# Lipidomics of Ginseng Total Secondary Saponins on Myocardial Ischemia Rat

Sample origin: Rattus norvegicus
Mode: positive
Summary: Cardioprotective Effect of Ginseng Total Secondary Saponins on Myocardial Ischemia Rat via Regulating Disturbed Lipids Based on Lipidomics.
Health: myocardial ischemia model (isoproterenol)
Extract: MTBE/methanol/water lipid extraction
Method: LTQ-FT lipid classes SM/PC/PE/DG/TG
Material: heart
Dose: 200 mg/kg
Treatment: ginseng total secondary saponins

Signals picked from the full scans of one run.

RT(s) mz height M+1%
878 944.769 5.4e4 67
878 908.748 3.1e4 -
879 880.717 1.6e6 62
879 863.690 1.6e5 57
879 970.786 4.0e4 58
879 440.358 3.5e4 78
879 885.672 3.4e4 45
881 881.656 1.5e4 -
882 810.600 1.0e5 -
882 650.643 2.8e4 -
882 806.568 1.8e4 -
882 896.758 1.6e4 -
883 786.600 9.1e4 45
883 758.568 5.1e4 -
883 783.572 4.9e4 -
886 811.603 5.0e4 -
887 920.769 2.3e5 69
887 895.757 5.9e4 -
887 972.800 1.7e4 -
887 792.707 1.8e5 48
887 784.586 2.3e4 -
888 766.691 6.3e4 -
889 818.722 3.5e5 49
889 946.785 9.8e4 61
890 844.738 5.8e5 60
891 788.611 1.8e4 -
892 896.769 8.9e5 65
892 870.754 7.9e5 57
895 897.734 2.4e4 -
896 810.626 1.9e4 -
898 812.654 3.0e4 -
899 793.598 2.6e4 -
900 809.622 2.0e4 -
901 788.616 1.5e4 -
902 948.801 8.9e4 53
902 680.514 2.0e4 -
903 832.739 5.6e4 38
903 782.568 5.0e4 43
903 972.801 4.8e4 63
903 806.723 2.6e4 -
903 784.585 1.6e4 -
904 858.754 8.6e4 67
905 760.584 3.7e4 -
905 787.603 2.7e4 -
906 884.769 5.2e4 56
906 917.699 2.7e4 -
906 813.658 1.8e4 -
906 901.726 1.8e4 86
906 880.716 1.7e4 -
906 806.569 1.5e4 -
907 922.785 2.1e5 71
907 780.707 1.5e4 -
907 759.572 1.4e4 -
907 974.817 2.6e4 -
909 943.713 1.7e4 -
915 821.742 3.5e5 -
915 768.707 3.2e4 -
917 794.723 1.6e5 44
917 846.754 1.4e6 64
917 820.738 6.2e5 -
917 822.745 1.3e5 -
917 436.385 3.9e4 -
918 872.769 2.0e6 61
921 903.740 5.2e4 -
921 851.709 4.8e4 -
921 449.392 3.5e4 -
922 898.785 1.4e6 63
922 873.737 2.9e4 -
924 877.725 5.8e4 -
924 893.699 5.3e4 76
924 919.714 3.9e4 -
925 867.683 2.9e4 -
926 782.570 2.9e4 -
927 920.717 2.3e4 -
929 810.600 3.6e4 -
930 950.817 1.0e5 62
932 814.577 2.6e4 -
932 812.655 2.1e4 -
933 786.600 3.2e4 -
933 976.833 1.8e4 -
934 860.769 1.6e5 69
934 834.754 1.1e5 53
934 808.738 3.6e4 60
935 886.785 1.0e5 55
935 701.492 2.0e4 -
935 912.801 1.8e4 -
935 792.553 1.3e4 -
937 924.801 2.1e5 63
937 929.757 2.3e4 73
937 945.730 2.4e4 58
940 926.806 4.3e4 -
940 787.604 1.4e4 -
946 853.725 8.3e4 -
946 869.698 5.8e4 -
946 809.623 3.0e4 -
947 848.735 5.2e4 -
949 822.754 5.8e5 68
949 796.738 1.2e5 -
949 424.385 5.7e4 -
950 874.785 3.6e6 60
950 848.769 2.4e6 58
950 880.744 6.0e4 -
950 437.894 5.8e4 -
950 901.765 4.8e4 -
950 575.503 4.0e4 -
953 900.800 2.1e6 67
953 437.392 8.4e4 -
953 793.600 5.7e4 -
956 879.740 9.1e4 -
956 869.699 4.1e4 -
956 921.731 3.7e4 -
956 905.756 5.9e4 49
956 895.714 5.2e4 77
958 926.816 1.1e5 -
959 903.812 2.4e4 -
960 928.821 2.8e4 -
961 952.832 5.9e4 74
963 758.569 1.3e4 -
964 782.568 2.0e4 -
964 872.768 1.7e4 -
965 810.600 3.0e4 -
965 810.754 2.9e4 69
966 836.770 8.0e4 62
966 867.740 2.4e4 -
966 862.785 1.7e5 64
966 814.577 2.8e4 -
966 931.771 1.4e4 -
967 888.801 1.3e5 69
967 927.820 7.5e4 -
967 914.816 2.8e4 75
967 883.715 1.9e4 -
973 812.655 1.8e4 -
973 910.823 1.4e4 -
973 768.552 1.3e4 -
976 811.604 1.2e4 -
976 978.847 1.0e4 -
981 679.511 9.7e4 -
981 872.718 3.7e4 -
982 928.832 1.0e5 83
982 881.756 9.6e4 68
982 855.740 8.5e4 -
982 898.733 4.4e4 -
984 980.276 3.1e4 -
985 850.785 2.3e6 63
985 824.770 4.8e5 57
985 792.595 1.4e5 -
985 876.764 9.4e4 -
985 809.622 6.0e4 -
986 425.393 4.7e4 76
987 876.800 3.3e6 60
987 902.816 1.7e6 62
987 438.400 7.8e4 47
987 826.776 7.7e4 -
987 577.519 7.4e4 -
987 877.768 6.7e4 -
987 851.755 3.8e4 -
990 897.730 6.1e4 -
990 903.781 5.0e4 -
993 898.733 4.0e4 -
997 848.769 2.9e4 -
997 924.748 1.4e4 -
998 822.754 1.2e4 -
999 955.850 1.8e4 -
999 872.718 1.0e4 -
1000 874.785 3.5e4 -
1000 860.806 2.4e4 51
1000 696.537 1.7e4 -
1001 810.600 2.8e4 -
1001 900.801 1.6e4 -
1001 849.773 1.6e4 -
1005 838.785 2.7e4 70
1006 890.816 1.1e5 60
1006 864.801 7.7e4 72
1006 916.832 3.6e4 82
1006 895.772 1.6e4 -
1006 911.747 1.2e4 -
1009 912.837 1.5e4 55
1011 872.771 1.5e4 -
1012 812.654 1.4e4 72
1014 786.600 1.7e4 -
1014 782.569 1.6e4 60
1014 768.552 1.1e4 -
1015 824.770 1.3e4 -
1015 811.604 1.1e4 -
1016 901.803 1.1e4 -
1018 875.789 2.0e4 -
1018 403.232 1.3e4 -
1019 815.580 1.7e4 -
1020 702.496 1.3e4 -
1021 900.749 4.0e4 -
1021 932.853 2.0e4 -
1021 810.624 1.5e4 -
1021 905.681 1.4e4 -
1024 857.757 3.5e4 -
1024 956.864 3.0e4 -
1025 878.816 1.3e6 57
1025 904.832 8.9e5 68
1025 852.801 4.0e5 70
1025 930.848 1.3e5 70
1025 883.771 7.8e4 65
1025 809.621 5.3e4 -
1025 925.762 5.2e4 71
1025 793.599 4.4e4 -
1025 680.514 3.5e4 -
1025 439.408 3.0e4 -
1027 909.788 5.2e4 -
1027 881.825 4.7e4 -
1027 878.780 4.3e4 62
1027 452.416 1.9e4 -
1027 852.766 1.4e4 -
1028 899.746 5.8e4 -
1028 932.868 1.9e4 -
1030 910.792 2.9e4 -
1032 903.820 1.6e4 -
1036 851.788 1.6e4 -
1038 902.816 1.7e4 -
1040 862.822 2.0e4 71
1043 874.786 1.4e4 -
1043 836.806 1.4e4 -
1044 892.832 3.9e4 58
1044 812.655 1.2e4 -
1046 918.848 2.4e4 71
1046 866.816 1.8e4 63
1046 810.600 1.7e4 -
1055 403.232 1.4e4 -
1061 905.679 1.2e4 -
1066 932.863 7.6e4 58
1066 958.879 3.8e4 51
1066 680.514 3.5e4 -
1066 911.804 2.9e4 66
1066 810.625 1.4e4 -
1066 937.818 1.3e4 -
1067 906.848 2.2e5 61
1067 984.895 2.3e4 67
1067 786.600 1.4e4 -
1069 927.777 2.5e4 73
1070 885.787 2.5e4 48
1071 880.832 1.4e5 65
1071 901.762 1.8e4 62
1078 403.232 1.3e4 -
1078 425.215 1.3e4 -
1085 864.837 1.0e4 -
1098 814.577 5.1e4 -
1098 927.661 1.4e4 -
1098 413.266 1.1e4 -
1113 960.895 3.6e4 65
1113 934.879 3.0e4 89
1113 986.910 2.6e4 65
1113 815.580 2.4e4 -
1114 908.864 2.4e4 68
1116 812.654 1.1e4 -
1123 403.233 2.0e4 -
1161 962.911 1.3e4 -
1171 429.240 1.1e4 -
1175 425.214 1.6e4 -
1210 403.232 1.5e4 -
1225 413.266 1.1e4 -
1229 702.496 1.4e4 -
1311 413.266 1.1e4 -
1340 425.214 2.1e4 -
1378 425.214 1.9e4 -
